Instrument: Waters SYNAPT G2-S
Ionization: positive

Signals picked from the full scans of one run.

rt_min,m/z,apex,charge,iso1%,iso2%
4.08,210.944,2.6e2,-,-,-
4.16,286.921,1.4e3,-,-,-
4.16,101.940,6.6e2,-,-,-
4.16,261.131,4.4e2,-,-,-
4.16,234.943,3.6e2,-,-,-
4.16,225.911,3.2e2,-,-,-
4.16,172.863,3.0e2,-,-,-
4.16,104.108,1.8e2,-,-,-
4.22,213.923,8.3e2,-,-,-
4.22,251.906,5.9e2,-,-,-
4.22,197.912,5.6e2,-,-,-
4.22,377.196,4.0e2,-,-,-
4.22,193.932,4.0e2,-,-,-
4.22,169.932,3.6e2,-,-,-
4.22,806.567,3.2e2,-,-,-
4.22,127.981,2.9e2,-,-,-
4.22,308.870,2.7e2,-,-,-
4.30,172.977,1.0e3,-,-,-
4.30,241.884,6.8e2,-,-,-
4.30,270.914,3.5e2,-,-,-
4.30,109.970,3.3e2,-,-,-
4.30,411.758,3.2e2,-,-,-
4.30,375.850,2.4e2,-,-,-
4.30,429.239,2.0e2,-,-,-
4.30,115.941,1.8e2,-,-,-
4.35,755.370,2.0e3,2,63,-
4.35,755.618,1.9e3,-,-,-
4.35,755.116,1.1e3,-,-,-
4.35,223.907,9.3e2,-,-,-
4.35,143.960,5.7e2,-,-,-
4.35,192.927,4.2e2,-,-,-
4.35,165.922,2.9e2,-,-,-
4.35,219.059,1.9e2,-,-,-
4.41,391.193,1.3e3,2,36,-
4.41,138.990,8.9e2,-,-,-
4.41,458.238,7.5e2,-,-,-
4.41,144.102,6.9e2,-,-,-
4.41,201.887,6.0e2,-,-,-
4.41,310.938,3.8e2,-,-,-
4.41,145.930,3.8e2,-,-,-
